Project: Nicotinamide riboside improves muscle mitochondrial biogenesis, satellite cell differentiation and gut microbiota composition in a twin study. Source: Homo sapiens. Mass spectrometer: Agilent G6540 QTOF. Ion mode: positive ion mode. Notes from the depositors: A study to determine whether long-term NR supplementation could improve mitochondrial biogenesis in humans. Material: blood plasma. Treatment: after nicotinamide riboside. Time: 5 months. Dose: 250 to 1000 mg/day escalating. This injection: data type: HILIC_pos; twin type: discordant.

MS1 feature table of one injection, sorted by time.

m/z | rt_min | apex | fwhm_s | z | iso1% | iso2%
538.537 | 7.45 | 5.4e2 | 3 | - | - | -
675.675 | 7.45 | 4.9e2 | 9 | - | - | -
182.986 | 7.46 | 1.3e3 | 13 | - | - | -
152.118 | 7.48 | 6.3e2 | 10 | - | - | -
308.295 | 7.48 | 5.7e2 | 13 | - | - | -
437.343 | 7.48 | 4.2e2 | 7 | - | - | -
363.308 | 7.48 | 4.0e2 | 4 | - | - | -
141.959 | 7.49 | 8.8e2 | 9 | - | - | -
336.323 | 7.49 | 6.8e2 | 4 | - | - | -
172.956 | 7.49 | 4.4e2 | 12 | - | - | -
225.131 | 7.50 | 6.6e2 | 17 | - | - | -
165.111 | 7.50 | 4.7e2 | 4 | - | - | -
147.075 | 7.50 | 4.2e2 | 7 | - | - | -
64.016 | 7.51 | 1.1e3 | 13 | - | - | -
394.164 | 7.51 | 9.3e2 | 21 | - | - | -
658.511 | 7.51 | 5.4e2 | 5 | - | - | -
600.471 | 7.51 | 5.0e2 | 12 | - | - | -
199.132 | 7.52 | 6.5e2 | 6 | - | - | -
161.070 | 7.53 | 4.2e2 | 6 | - | - | -
193.142 | 7.54 | 7.8e2 | 15 | - | - | -
243.287 | 7.54 | 7.6e2 | 10 | - | - | -
229.199 | 7.54 | 7.5e2 | 5 | - | - | -
679.511 | 7.55 | 4.4e2 | 18 | - | - | -
378.321 | 7.55 | 4.0e2 | 4 | - | - | -
162.125 | 7.55 | 3.9e2 | 6 | - | - | -
357.009 | 7.56 | 1.4e3 | 3 | - | - | -
359.009 | 7.56 | 1.0e3 | 3 | - | - | -
227.176 | 7.56 | 8.1e2 | 20 | - | - | -
239.081 | 7.57 | 4.3e2 | 14 | - | - | -
322.286 | 7.59 | 5.3e2 | 6 | - | - | -
325.200 | 7.59 | 4.9e2 | 5 | - | - | -
110.009 | 7.60 | 1.8e3 | 7 | - | - | -
152.037 | 7.60 | 1.6e3 | 5 | - | - | -
239.017 | 7.60 | 9.9e2 | 4 | - | - | -
197.989 | 7.60 | 8.5e2 | 6 | - | - | -
208.133 | 7.60 | 7.5e2 | 13 | - | - | -
311.971 | 7.60 | 6.9e2 | 4 | - | - | -
241.015 | 7.60 | 6.0e2 | 2 | - | - | -
312.326 | 7.60 | 4.5e2 | 7 | - | - | -
240.017 | 7.60 | 3.9e2 | 4 | - | - | -
105.954 | 7.61 | 1.3e3 | 20 | - | - | -
153.034 | 7.61 | 1.2e3 | 4 | - | - | -
265.016 | 7.61 | 8.5e2 | 3 | - | - | -
924.014 | 7.61 | 4.3e2 | 52 | - | - | -
223.990 | 7.62 | 9.6e2 | 4 | - | - | -
364.341 | 7.62 | 8.4e2 | 62 | - | - | -
111.010 | 7.62 | 7.3e2 | 3 | - | - | -
346.012 | 7.63 | 4.5e2 | 4 | - | - | -
166.122 | 7.63 | 4.4e2 | 4 | - | - | -
556.442 | 7.64 | 7.1e2 | 58 | - | - | -
199.179 | 7.64 | 4.1e2 | 6 | - | - | -
340.350 | 7.65 | 4.6e2 | 6 | - | - | -
347.014 | 7.66 | 4.3e2 | 7 | - | - | -
203.064 | 7.67 | 4.9e2 | 28 | - | - | -
227.176 | 7.68 | 6.6e2 | 5 | - | - | -
697.029 | 7.69 | 1.3e3 | 2 | - | - | -
719.009 | 7.69 | 6.2e2 | 2 | - | - | -
458.020 | 7.69 | 5.0e2 | 4 | - | - | -
165.112 | 7.69 | 4.0e2 | 10 | - | - | -
208.136 | 7.70 | 6.7e2 | 6 | - | - | -
147.984 | 7.70 | 4.5e2 | 6 | - | - | -
195.024 | 7.70 | 3.9e2 | 6 | - | - | -
308.295 | 7.71 | 5.8e2 | 3 | - | - | -
142.097 | 7.71 | 5.4e2 | 26 | - | - | -
707.490 | 7.72 | 4.3e2 | 13 | - | - | -
239.149 | 7.72 | 4.3e2 | 26 | - | - | -
109.076 | 7.73 | 1.1e3 | 4 | - | - | -
428.334 | 7.73 | 5.3e2 | 10 | - | - | -
199.128 | 7.74 | 5.5e2 | 9 | - | - | -
103.050 | 7.74 | 4.1e2 | 24 | - | - | -
428.379 | 7.74 | 4.0e2 | 4 | - | - | -
664.456 | 7.75 | 7.8e2 | 17 | - | - | -
162.125 | 7.75 | 4.4e2 | 5 | - | - | -
167.013 | 7.76 | 8.6e2 | 11 | - | - | -
311.315 | 7.76 | 4.4e2 | 4 | - | - | -
350.326 | 7.77 | 9.8e2 | 18 | - | - | -
384.403 | 7.77 | 4.9e2 | 24 | - | - | -
181.133 | 7.79 | 5.0e2 | 7 | - | - | -
124.038 | 7.79 | 4.8e2 | 5 | - | - | -
208.134 | 7.80 | 8.8e2 | 11 | - | - | -
424.363 | 7.81 | 1.0e3 | 15 | - | - | -
193.140 | 7.81 | 5.8e2 | 5 | - | - | -
172.956 | 7.81 | 4.4e2 | 12 | - | - | -
300.201 | 7.81 | 3.9e2 | 9 | - | - | -
557.444 | 7.81 | 3.9e2 | 4 | - | - | -
64.015 | 7.82 | 1.2e3 | 9 | - | - | -
628.495 | 7.82 | 4.1e2 | 20 | - | - | -
312.362 | 7.83 | 4.9e2 | 4 | - | - | -
143.120 | 7.83 | 4.7e2 | 6 | - | - | -
237.232 | 7.84 | 6.8e2 | 34 | - | - | -
312.329 | 7.84 | 4.6e2 | 7 | - | - | -
347.018 | 7.85 | 7.6e2 | 14 | - | - | -
336.326 | 7.85 | 6.6e2 | 10 | - | - | -
565.566 | 7.85 | 6.2e2 | 22 | - | - | -
182.985 | 7.86 | 9.2e2 | 17 | - | - | -
614.484 | 7.86 | 7.2e2 | 7 | - | - | -
428.337 | 7.86 | 5.5e2 | 18 | - | - | -
123.055 | 7.86 | 4.8e2 | 10 | - | - | -
212.146 | 7.87 | 5.7e2 | 7 | - | - | -
437.346 | 7.87 | 5.2e2 | 20 | - | - | -
384.401 | 7.87 | 4.8e2 | 6 | - | - | -
413.264 | 7.87 | 4.1e2 | 16 | - | - | -
369.384 | 7.87 | 4.0e2 | 10 | - | - | -
377.326 | 7.88 | 6.2e2 | 4 | - | - | -
368.997 | 7.88 | 3.8e2 | 7 | - | - | -
152.117 | 7.89 | 8.4e2 | 2 | - | - | -
316.322 | 7.91 | 5.8e2 | 11 | - | - | -
111.055 | 7.92 | 6.0e2 | 2 | - | - | -
193.140 | 7.92 | 5.0e2 | 6 | - | - | -
156.076 | 7.92 | 4.0e2 | 4 | - | - | -
372.347 | 7.92 | 3.9e2 | 7 | - | - | -
263.013 | 7.93 | 1.3e3 | 3 | - | - | -
346.009 | 7.93 | 7.9e2 | 10 | - | - | -
308.289 | 7.93 | 6.3e2 | 5 | - | - | -
279.160 | 7.93 | 5.5e2 | 12 | - | - | -
358.091 | 7.93 | 4.9e2 | 9 | - | - | -
272.234 | 7.93 | 4.4e2 | 11 | - | - | -
263.088 | 7.94 | 2.2e3 | 4 | - | - | -
276.196 | 7.94 | 1.1e3 | 10 | - | - | -
486.859 | 7.94 | 1.0e3 | 2 | - | - | -
160.060 | 7.94 | 9.3e2 | 2 | - | - | -
470.879 | 7.94 | 7.0e2 | 2 | - | - | -
199.129 | 7.94 | 7.0e2 | 16 | - | - | -
675.678 | 7.94 | 6.8e2 | 8 | - | - | -
145.984 | 7.94 | 6.7e2 | 6 | - | - | -
387.838 | 7.94 | 5.3e2 | 9 | - | - | -
90.935 | 7.94 | 5.2e2 | 6 | - | - | -
133.076 | 7.94 | 4.6e2 | 6 | - | - | -
147.077 | 7.94 | 4.4e2 | 11 | - | - | -
382.882 | 7.95 | 1.5e3 | 3 | - | - | -
350.932 | 7.95 | 8.0e2 | 3 | - | - | -
381.876 | 7.95 | 7.2e2 | 3 | - | - | -
676.680 | 7.95 | 6.7e2 | 5 | - | - | -
235.092 | 7.95 | 5.6e2 | 4 | - | - | -
371.864 | 7.95 | 5.4e2 | 2 | - | - | -
358.368 | 7.95 | 5.3e2 | 13 | - | - | -
137.982 | 7.95 | 4.4e2 | 4 | - | - | -
139.050 | 7.95 | 4.3e2 | 7 | - | - | -
262.888 | 7.95 | 4.1e2 | 5 | - | - | -
276.962 | 7.96 | 5.4e2 | 5 | - | - | -
384.405 | 7.96 | 4.9e2 | 2 | - | - | -
280.240 | 7.96 | 4.0e2 | 5 | - | - | -
146.080 | 7.96 | 3.9e2 | 3 | - | - | -
142.938 | 7.97 | 1.3e3 | 5 | - | - | -
308.914 | 7.97 | 8.7e2 | 5 | - | - | -
384.347 | 7.97 | 8.4e2 | 10 | - | - | -
395.166 | 7.97 | 5.8e2 | 5 | - | - | -
322.285 | 7.97 | 5.6e2 | 26 | - | - | -
202.998 | 7.97 | 5.1e2 | 8 | - | - | -
193.143 | 7.99 | 7.0e2 | 21 | - | - | -
628.502 | 7.99 | 4.2e2 | 7 | - | - | -
244.191 | 8.00 | 1.0e3 | 6 | - | - | -
199.142 | 8.00 | 6.3e2 | 5 | - | - | -
395.357 | 8.00 | 4.8e2 | 10 | - | - | -
114.055 | 8.01 | 6.3e2 | 9 | - | - | -
263.086 | 8.03 | 5.2e2 | 5 | - | - | -
234.947 | 8.03 | 5.1e2 | 12 | - | - | -
103.050 | 8.03 | 4.5e2 | 7 | - | - | -
111.055 | 8.03 | 4.4e2 | 9 | - | - | -
311.314 | 8.03 | 4.3e2 | 15 | - | - | -
112.040 | 8.04 | 4.5e2 | 10 | - | - | -
437.347 | 8.05 | 6.7e2 | 9 | - | - | -
340.349 | 8.05 | 4.9e2 | 12 | - | - | -
393.290 | 8.05 | 4.3e2 | 6 | - | - | -
383.399 | 8.06 | 1.8e3 | 31 | - | - | -
483.408 | 8.06 | 4.7e2 | 37 | - | - | -
350.328 | 8.09 | 8.5e2 | 10 | - | - | -
141.958 | 8.09 | 6.7e2 | 2 | - | - | -
123.055 | 8.09 | 5.8e2 | 8 | - | - | -
226.158 | 8.09 | 5.2e2 | 4 | - | - | -
325.199 | 8.09 | 4.5e2 | 5 | - | - | -
137.071 | 8.09 | 4.2e2 | 10 | - | - | -
708.505 | 8.10 | 7.1e2 | 9 | - | - | -
384.404 | 8.10 | 4.1e2 | 7 | - | - | -
239.080 | 8.11 | 5.1e2 | 4 | - | - | -
125.070 | 8.11 | 4.3e2 | 14 | - | - | -
218.977 | 8.12 | 1.1e3 | 4 | - | - | -
193.974 | 8.13 | 8.6e2 | 5 | - | - | -
227.156 | 8.13 | 4.4e2 | 5 | - | - | -
359.903 | 8.14 | 1.5e3 | 5 | - | - | -
282.905 | 8.14 | 1.5e3 | 12 | - | - | -
604.788 | 8.14 | 8.6e2 | 4 | - | - | -
266.222 | 8.14 | 5.8e2 | 9 | - | - | -
439.381 | 8.14 | 4.5e2 | 18 | - | - | -
542.818 | 8.14 | 4.1e2 | 4 | - | - | -
344.876 | 8.15 | 2.2e3 | 4 | - | - | -
448.834 | 8.15 | 2.2e3 | 5 | - | - | -
474.833 | 8.15 | 1.9e3 | 4 | - | - | -
84.959 | 8.15 | 1.7e3 | 10 | - | - | -
578.792 | 8.15 | 1.1e3 | 4 | - | - | -
435.320 | 8.15 | 1.0e3 | 6 | - | - | -
516.821 | 8.15 | 8.8e2 | 3 | - | - | -
489.864 | 8.15 | 6.4e2 | 2 | - | - | -
646.778 | 8.15 | 4.8e2 | 5 | - | - | -
318.877 | 8.16 | 2.3e3 | 6 | - | - | -
385.902 | 8.16 | 2.2e3 | 4 | - | - | -
682.749 | 8.16 | 7.6e2 | 3 | - | - | -
480.798 | 8.16 | 6.0e2 | 8 | - | - | -
552.791 | 8.16 | 5.8e2 | 4 | - | - | -
413.267 | 8.16 | 5.6e2 | 9 | - | - | -
296.970 | 8.16 | 4.5e2 | 5 | - | - | -
188.918 | 8.16 | 4.2e2 | 5 | - | - | -
620.780 | 8.16 | 3.9e2 | 7 | - | - | -
412.861 | 8.17 | 7.5e2 | 4 | - | - | -
427.889 | 8.17 | 6.5e2 | 7 | - | - | -
422.838 | 8.17 | 5.8e2 | 4 | - | - | -
64.016 | 8.18 | 1.7e3 | 7 | - | - | -
386.863 | 8.19 | 1.0e3 | 8 | - | - | -
325.202 | 8.19 | 3.8e2 | 18 | - | - | -
323.933 | 8.20 | 1.2e3 | 13 | - | - | -
239.147 | 8.20 | 5.1e2 | 15 | - | - | -
364.959 | 8.21 | 4.4e2 | 9 | - | - | -
235.000 | 8.22 | 1.4e3 | 23 | - | - | -
307.915 | 8.22 | 6.7e2 | 8 | - | - | -
195.186 | 8.24 | 4.5e2 | 17 | - | - | -
199.133 | 8.25 | 6.4e2 | 5 | - | - | -
143.118 | 8.26 | 7.4e2 | 23 | - | - | -
307.911 | 8.26 | 5.7e2 | 7 | - | - | -
152.947 | 8.26 | 5.4e2 | 12 | - | - | -
340.353 | 8.26 | 3.9e2 | 7 | - | - | -
208.134 | 8.27 | 7.2e2 | 10 | - | - | -
123.084 | 8.27 | 7.1e2 | 10 | - | - | -
316.320 | 8.27 | 4.7e2 | 19 | - | - | -
182.985 | 8.27 | 4.6e2 | 11 | - | - | -
600.468 | 8.28 | 4.6e2 | 20 | - | - | -
165.112 | 8.28 | 4.6e2 | 10 | - | - | -
109.076 | 8.29 | 1.0e3 | 4 | - | - | -
145.076 | 8.29 | 5.4e2 | 46 | - | - | -
380.337 | 8.30 | 7.4e2 | 12 | - | - | -
227.175 | 8.30 | 5.7e2 | 18 | - | - | -
279.159 | 8.30 | 5.4e2 | 9 | - | - | -
707.491 | 8.30 | 4.3e2 | 6 | - | - | -
359.900 | 8.30 | 4.1e2 | 4 | - | - | -
364.340 | 8.31 | 6.0e2 | 32 | - | - | -
266.888 | 8.31 | 4.6e2 | 4 | - | - | -
312.327 | 8.31 | 3.9e2 | 6 | - | - | -
284.293 | 8.32 | 8.6e2 | 4 | - | - | -
195.185 | 8.32 | 4.9e2 | 16 | - | - | -
273.255 | 8.33 | 4.4e2 | 4 | - | - | -
347.018 | 8.33 | 3.8e2 | 6 | - | - | -
203.066 | 8.34 | 3.8e2 | 6 | - | - | -
152.118 | 8.35 | 7.8e2 | 12 | - | - | -
266.223 | 8.35 | 4.5e2 | 7 | - | - | -
195.123 | 8.36 | 1.2e3 | 4 | - | - | -
152.947 | 8.36 | 8.3e2 | 15 | - | - | -
151.035 | 8.36 | 6.7e2 | 4 | - | - | -
193.142 | 8.36 | 6.0e2 | 12 | - | - | -
395.355 | 8.37 | 5.8e2 | 21 | - | - | -
584.473 | 8.37 | 5.6e2 | 9 | - | - | -
527.434 | 8.37 | 4.3e2 | 27 | - | - | -
420.007 | 8.40 | 2.4e3 | 4 | 1 | 22 | -
503.958 | 8.40 | 9.5e2 | 3 | - | - | -
435.324 | 8.40 | 8.5e2 | 9 | - | - | -
123.086 | 8.40 | 6.8e2 | 22 | - | - | -
476.957 | 8.40 | 6.3e2 | 2 | - | - | -
123.055 | 8.40 | 4.0e2 | 36 | - | - | -
378.980 | 8.41 | 1.6e3 | 3 | - | - | -
358.368 | 8.41 | 5.7e2 | 4 | - | - | -
226.179 | 8.41 | 5.2e2 | 6 | - | - | -
377.326 | 8.41 | 4.2e2 | 3 | - | - | -
157.133 | 8.41 | 4.0e2 | 10 | - | - | -
496.417 | 8.42 | 6.3e2 | 8 | - | - | -
227.171 | 8.42 | 5.9e2 | 4 | - | - | -
214.253 | 8.42 | 4.5e2 | 15 | - | - | -
147.055 | 8.44 | 5.2e2 | 7 | - | - | -
483.408 | 8.44 | 5.1e2 | 28 | - | - | -
114.092 | 8.44 | 5.1e2 | 5 | - | - | -
226.158 | 8.45 | 5.0e2 | 6 | - | - | -
318.875 | 8.45 | 4.7e2 | 3 | - | - | -
157.170 | 8.47 | 6.4e2 | 11 | - | - | -
237.231 | 8.49 | 7.2e2 | 6 | - | - | -
336.318 | 8.49 | 6.2e2 | 16 | - | - | -
171.149 | 8.49 | 4.3e2 | 6 | - | - | -
664.457 | 8.50 | 7.9e2 | 21 | - | - | -
614.481 | 8.50 | 6.3e2 | 6 | - | - | -
340.351 | 8.50 | 5.0e2 | 8 | - | - | -
177.957 | 8.51 | 6.6e2 | 24 | - | - | -
239.079 | 8.51 | 5.4e2 | 5 | - | - | -
226.183 | 8.52 | 5.2e2 | 5 | - | - | -
453.397 | 8.52 | 4.5e2 | 8 | - | - | -
658.510 | 8.52 | 4.0e2 | 36 | - | - | -
273.253 | 8.52 | 4.0e2 | 5 | - | - | -
347.018 | 8.52 | 3.9e2 | 6 | - | - | -
570.457 | 8.53 | 8.2e2 | 49 | - | - | -
212.144 | 8.53 | 7.6e2 | 10 | - | - | -
468.388 | 8.53 | 7.4e2 | 14 | - | - | -
225.131 | 8.53 | 5.8e2 | 12 | - | - | -
312.364 | 8.54 | 6.8e2 | 7 | - | - | -
340.356 | 8.54 | 4.5e2 | 7 | - | - | -
226.161 | 8.56 | 6.2e2 | 5 | - | - | -
226.178 | 8.56 | 4.8e2 | 4 | - | - | -
325.203 | 8.58 | 4.5e2 | 5 | - | - | -
227.173 | 8.60 | 5.8e2 | 12 | - | - | -
137.070 | 8.60 | 4.5e2 | 22 | - | - | -
136.930 | 8.62 | 7.3e2 | 2 | - | - | -
614.484 | 8.62 | 5.7e2 | 7 | - | - | -
322.285 | 8.62 | 4.8e2 | 10 | - | - | -
218.984 | 8.63 | 8.3e2 | 29 | - | - | -
239.083 | 8.63 | 5.0e2 | 4 | - | - | -
211.000 | 8.63 | 4.0e2 | 4 | - | - | -
323.931 | 8.64 | 5.0e2 | 10 | - | - | -
419.315 | 8.64 | 3.8e2 | 10 | - | - | -
212.146 | 8.65 | 5.3e2 | 7 | - | - | -
226.181 | 8.68 | 5.1e2 | 13 | - | - | -
364.336 | 8.68 | 4.5e2 | 4 | - | - | -
358.366 | 8.68 | 3.9e2 | 13 | - | - | -
177.957 | 8.69 | 7.2e2 | 28 | - | - | -
336.326 | 8.69 | 7.0e2 | 3 | - | - | -
199.128 | 8.69 | 6.6e2 | 5 | - | - | -
312.360 | 8.69 | 4.6e2 | 5 | - | - | -
384.348 | 8.70 | 8.2e2 | 38 | - | - | -
272.233 | 8.70 | 4.7e2 | 6 | - | - | -
225.132 | 8.71 | 5.8e2 | 7 | - | - | -
162.127 | 8.71 | 5.7e2 | 9 | - | - | -
203.063 | 8.71 | 4.9e2 | 9 | - | - | -
273.254 | 8.71 | 4.7e2 | 7 | - | - | -
512.415 | 8.72 | 5.7e2 | 10 | - | - | -
212.144 | 8.73 | 5.7e2 | 7 | - | - | -
226.160 | 8.73 | 5.5e2 | 12 | - | - | -
384.400 | 8.74 | 7.9e2 | 8 | - | - | -
380.335 | 8.74 | 6.3e2 | 9 | - | - | -
223.216 | 8.74 | 4.3e2 | 9 | - | - | -
237.233 | 8.75 | 5.8e2 | 9 | - | - | -
111.055 | 8.75 | 4.3e2 | 10 | - | - | -
136.930 | 8.75 | 4.0e2 | 16 | - | - | -
435.322 | 8.76 | 1.2e3 | 15 | - | - | -
469.391 | 8.78 | 4.4e2 | 9 | - | - | -
244.191 | 8.79 | 8.8e2 | 18 | - | - | -
408.368 | 8.79 | 8.2e2 | 32 | - | - | -
279.159 | 8.79 | 6.8e2 | 9 | - | - | -
193.142 | 8.82 | 7.5e2 | 10 | - | - | -
227.174 | 8.83 | 4.5e2 | 5 | - | - | -
600.471 | 8.83 | 4.1e2 | 5 | - | - | -
225.128 | 8.84 | 4.1e2 | 6 | - | - | -
512.415 | 8.85 | 6.9e2 | 42 | - | - | -
377.325 | 8.85 | 6.1e2 | 6 | - | - | -
658.508 | 8.85 | 4.4e2 | 12 | - | - | -
111.055 | 8.85 | 4.1e2 | 4 | - | - | -
419.317 | 8.85 | 4.0e2 | 5 | - | - | -
556.441 | 8.86 | 6.3e2 | 26 | - | - | -
103.050 | 8.86 | 5.2e2 | 27 | - | - | -
212.142 | 8.86 | 4.4e2 | 6 | - | - | -
380.341 | 8.87 | 4.8e2 | 5 | - | - | -
350.326 | 8.88 | 8.0e2 | 34 | - | - | -
193.973 | 8.88 | 5.4e2 | 8 | - | - | -
195.185 | 8.88 | 5.0e2 | 16 | - | - | -
136.111 | 8.89 | 7.8e2 | 6 | - | - | -
143.117 | 8.89 | 5.4e2 | 8 | - | - | -
428.337 | 8.89 | 4.8e2 | 42 | - | - | -
203.064 | 8.89 | 4.6e2 | 2 | - | - | -
146.080 | 8.91 | 7.1e2 | 7 | - | - | -
275.933 | 8.91 | 4.2e2 | 12 | - | - | -
708.507 | 8.92 | 6.8e2 | 13 | - | - | -
312.362 | 8.92 | 6.0e2 | 9 | - | - | -
172.956 | 8.92 | 5.0e2 | 23 | - | - | -
435.319 | 8.93 | 8.4e2 | 4 | - | - | -
132.102 | 8.95 | 9.4e2 | 11 | - | - | -
284.296 | 8.95 | 7.2e2 | 7 | - | - | -
123.088 | 8.96 | 5.5e2 | 6 | - | - | -
137.071 | 8.96 | 5.5e2 | 14 | - | - | -
151.035 | 8.97 | 6.0e2 | 4 | - | - | -
133.076 | 8.98 | 7.2e2 | 4 | - | - | -
226.178 | 8.98 | 5.4e2 | 12 | - | - | -
214.181 | 8.98 | 3.8e2 | 6 | - | - | -
111.055 | 8.99 | 4.8e2 | 4 | - | - | -
614.489 | 9.00 | 5.2e2 | 6 | - | - | -
123.055 | 9.00 | 5.2e2 | 15 | - | - | -
203.064 | 9.00 | 4.3e2 | 20 | - | - | -
237.233 | 9.01 | 5.5e2 | 15 | - | - | -
145.985 | 9.01 | 5.3e2 | 36 | - | - | -
112.039 | 9.02 | 7.2e2 | 13 | - | - | -
364.341 | 9.02 | 4.7e2 | 25 | - | - | -
408.367 | 9.04 | 8.1e2 | 7 | - | - | -
538.537 | 9.04 | 5.0e2 | 16 | - | - | -
350.329 | 9.05 | 5.4e2 | 7 | - | - | -
358.368 | 9.05 | 3.8e2 | 6 | - | - | -
284.293 | 9.06 | 5.3e2 | 18 | - | - | -
211.002 | 9.07 | 4.8e2 | 31 | - | - | -
276.198 | 9.08 | 6.7e2 | 8 | - | - | -
226.183 | 9.08 | 5.5e2 | 4 | - | - | -
308.293 | 9.08 | 5.3e2 | 9 | - | - | -
272.233 | 9.08 | 4.8e2 | 6 | - | - | -
393.289 | 9.09 | 4.7e2 | 6 | - | - | -
322.284 | 9.10 | 4.6e2 | 29 | - | - | -
584.478 | 9.10 | 4.4e2 | 4 | - | - | -
239.080 | 9.13 | 5.1e2 | 6 | - | - | -
193.929 | 9.13 | 4.2e2 | 8 | - | - | -
229.199 | 9.14 | 5.5e2 | 32 | - | - | -
384.400 | 9.14 | 5.4e2 | 9 | - | - | -
658.512 | 9.14 | 5.3e2 | 4 | - | - | -
177.956 | 9.15 | 6.3e2 | 15 | - | - | -
483.408 | 9.15 | 6.2e2 | 10 | - | - | -
347.013 | 9.16 | 4.5e2 | 5 | - | - | -
103.050 | 9.17 | 4.2e2 | 10 | - | - | -
226.160 | 9.18 | 5.5e2 | 14 | - | - | -
226.177 | 9.18 | 4.5e2 | 7 | - | - | -
237.231 | 9.18 | 4.0e2 | 8 | - | - | -
137.071 | 9.19 | 5.4e2 | 4 | - | - | -
152.118 | 9.20 | 1.0e3 | 7 | - | - | -
165.112 | 9.20 | 5.3e2 | 23 | - | - | -
